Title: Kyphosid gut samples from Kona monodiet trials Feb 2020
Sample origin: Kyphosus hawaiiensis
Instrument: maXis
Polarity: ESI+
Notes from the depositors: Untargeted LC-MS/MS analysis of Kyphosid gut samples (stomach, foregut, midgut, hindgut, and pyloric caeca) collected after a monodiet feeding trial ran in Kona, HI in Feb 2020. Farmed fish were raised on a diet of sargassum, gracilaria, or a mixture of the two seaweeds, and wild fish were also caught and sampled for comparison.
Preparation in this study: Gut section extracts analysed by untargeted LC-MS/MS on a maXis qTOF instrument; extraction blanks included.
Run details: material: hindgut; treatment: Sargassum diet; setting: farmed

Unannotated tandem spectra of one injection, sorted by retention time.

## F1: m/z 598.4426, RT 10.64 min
598.442 100
370.233 3
358.228 3
357.223 12
356.218 65
312.231 2
287.196 2
264.265 2

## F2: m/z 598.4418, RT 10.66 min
598.442 100
370.231 3
358.222 2
357.222 9
356.218 57
342.200 3
287.199 1
265.269 1
264.267 2

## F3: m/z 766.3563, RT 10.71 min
698.379 3
600.451 8
599.445 40
598.442 100
357.217 4
356.215 16
347.094 2

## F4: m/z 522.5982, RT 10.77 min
522.595 100
347.096 5
264.266 14
237.109 5
190.904 22
187.061 6

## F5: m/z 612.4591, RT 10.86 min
612.457 100
610.342 9
609.339 7
371.235 13
370.232 54
347.096 3
107.965 3
80.948 4

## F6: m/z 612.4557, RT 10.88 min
612.459 100
610.344 9
609.341 9
371.235 12
370.233 63
347.095 5
90.977 4

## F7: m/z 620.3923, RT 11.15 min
620.395 100
558.018 12
540.007 41
477.988 8
475.988 6
457.984 5
455.984 7
414.964 4
413.978 5
395.969 4
393.972 9
383.204 5
382.201 24
351.964 3
331.954 3
218.919 4
216.920 5
158.962 4

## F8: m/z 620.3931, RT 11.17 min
620.394 100
558.018 15
541.014 4
540.006 42
477.988 16
475.993 7
457.987 5
415.970 6
413.980 5
408.182 4
393.967 9
383.207 5
382.200 29
347.093 4
331.953 7
216.924 7
158.964 5
90.979 6

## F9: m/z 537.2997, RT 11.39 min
537.307 7
535.313 6
535.261 5
347.099 5
287.200 10
282.279 12
179.070 5
176.068 6
144.934 10
142.938 100

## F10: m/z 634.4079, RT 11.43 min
634.410 100
632.392 10
397.224 4
396.214 19
394.201 4
361.112 3
227.956 3
226.952 32
197.081 2
164.921 3
162.052 3
158.963 14
90.978 9

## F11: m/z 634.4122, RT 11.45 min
634.410 100
632.392 10
422.194 2
396.215 19
394.200 2
361.109 2
294.939 2
264.264 3
226.951 28
158.965 15
123.041 2
90.976 5

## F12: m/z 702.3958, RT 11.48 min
702.397 3
699.618 4
636.418 11
635.411 45
634.410 100
632.396 6
444.174 3
396.218 4
362.927 12
294.936 4
227.955 5
226.952 46
164.921 5
158.964 24
142.938 6
90.978 4

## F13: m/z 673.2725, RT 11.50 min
671.590 6
671.546 6
634.403 6
537.290 5
347.092 5
234.905 6
232.908 44
226.953 9
200.951 9
164.920 100
158.964 5
142.940 19

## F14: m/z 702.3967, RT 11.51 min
637.445 3
637.404 4
636.413 10
635.411 29
634.407 100
632.388 5
444.178 4
396.215 8
362.928 8
227.957 3
226.951 51
176.062 3
158.964 13
148.927 3
142.940 8
90.977 4

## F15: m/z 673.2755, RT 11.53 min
232.908 34
226.951 15
216.922 6
164.920 100
158.963 9
142.940 19
134.019 5
90.976 7

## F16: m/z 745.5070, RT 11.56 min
687.443 5
685.439 8
620.398 8
362.923 5
232.910 11
226.949 17
218.919 6
216.921 8
176.066 6
164.921 15
158.963 12
147.000 6
142.937 16
90.976 6
83.061 100

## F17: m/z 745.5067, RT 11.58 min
686.443 5
685.441 5
348.093 6
336.925 8
237.112 10
232.907 15
226.952 16
216.923 13
205.049 5
200.951 11
166.917 7
164.919 25
158.966 9
142.939 5
90.980 6
83.062 100

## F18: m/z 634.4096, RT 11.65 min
634.409 100
632.398 3
422.195 3
398.208 2
397.220 4
396.215 22
294.936 1
226.952 25
164.918 1
158.964 12
90.977 7

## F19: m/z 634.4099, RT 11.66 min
634.410 100
632.393 3
422.199 2
398.219 2
397.218 6
396.216 25
394.204 2
361.109 1
347.093 1
294.937 1
226.950 26
164.923 2
162.048 1
158.964 13
90.978 4

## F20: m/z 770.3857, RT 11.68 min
702.391 10
636.410 11
635.416 25
634.411 100
462.198 5
430.913 8
401.005 5
362.925 16
294.938 14
227.956 6
226.952 68
216.920 8
164.920 10
158.964 21

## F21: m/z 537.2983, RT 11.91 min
537.301 6
535.318 6
299.304 8
282.284 7
226.951 11
200.953 7
158.965 15
144.934 11
142.938 100
123.045 7

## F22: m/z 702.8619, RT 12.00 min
637.412 4
636.413 6
635.412 41
634.409 100
430.918 3
396.216 8
362.927 10
294.939 4
227.953 3
226.951 86
158.964 11
142.939 3
90.978 5

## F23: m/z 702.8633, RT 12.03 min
656.386 3
637.407 4
636.412 14
635.413 43
634.409 100
444.178 5
430.915 3
396.217 9
362.924 14
294.937 4
227.958 4
226.950 85
200.951 3
158.963 27
90.977 9

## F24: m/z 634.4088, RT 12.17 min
634.409 100
632.389 2
423.199 2
422.197 2
410.227 2
397.217 7
396.214 20
364.115 1
362.927 2
361.110 2
295.019 1
227.957 1
226.951 52
158.965 18
90.978 6

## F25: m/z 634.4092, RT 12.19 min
634.409 100
632.402 1
423.200 1
422.198 2
397.216 5
396.216 23
362.928 4
296.005 1
294.935 2
227.954 3
226.951 46
158.964 23
90.977 8

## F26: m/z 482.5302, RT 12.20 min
482.529 21
349.102 7
348.098 14
347.094 100
176.066 4
172.980 4
165.012 4
158.964 4

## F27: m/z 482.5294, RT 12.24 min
482.528 30
464.522 4
348.095 8
347.096 100
90.979 4

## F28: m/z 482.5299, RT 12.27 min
482.529 26
464.518 4
349.100 3
348.100 10
347.095 100
254.284 6
172.982 3
104.993 4
90.974 4

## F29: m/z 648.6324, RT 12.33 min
646.414 7
630.615 4
612.602 4
410.232 11
408.211 4
347.095 15
283.281 4
282.280 26
265.273 31
264.269 100
253.272 5
252.273 12
226.952 10
216.920 10
164.920 10
158.963 8
142.937 4
90.979 5

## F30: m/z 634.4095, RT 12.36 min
634.410 100
632.390 1
422.190 2
410.235 1
398.214 1
397.219 6
396.216 23
379.191 1
362.927 1
347.088 1
264.267 1
227.953 1
226.951 8
198.955 1
158.964 5
142.940 1
135.009 1
90.977 2

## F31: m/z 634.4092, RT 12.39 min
634.410 100
632.390 1
422.196 1
410.231 1
398.211 2
397.219 4
396.216 22
379.192 1
347.094 1
226.951 6
164.920 1
158.964 3
90.978 1

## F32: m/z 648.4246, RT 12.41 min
648.426 100
646.408 7
630.617 1
509.150 1
437.207 1
436.208 1
412.228 1
411.230 4
410.231 18
408.212 2
396.215 3
347.097 4
282.281 1
265.269 2
264.269 11
252.268 1
216.923 1
164.919 3

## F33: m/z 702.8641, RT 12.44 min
636.409 4
635.411 9
634.410 22
430.914 9
362.927 17
294.940 6
227.955 3
226.951 100
184.074 3
158.964 21
90.978 6

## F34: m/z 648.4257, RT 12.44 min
648.424 100
646.414 3
509.149 3
447.162 1
436.213 3
412.234 2
411.234 5
410.231 19
408.211 2
396.212 1
347.097 9
329.082 4
226.952 3
200.215 2
174.952 1
164.919 3
158.964 2
90.978 2

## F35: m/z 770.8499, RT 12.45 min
635.412 2
634.409 8
498.904 2
430.913 15
362.926 26
294.939 6
227.954 3
226.952 100
158.964 16
90.977 4

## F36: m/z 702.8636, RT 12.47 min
635.411 2
634.411 5
430.913 7
362.926 17
294.937 5
227.957 3
226.951 100
184.075 2
158.964 22
90.978 7

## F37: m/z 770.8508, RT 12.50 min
634.412 8
498.906 3
430.914 13
362.930 17
294.942 6
291.909 3
280.895 3
226.951 100
158.964 9
90.976 6
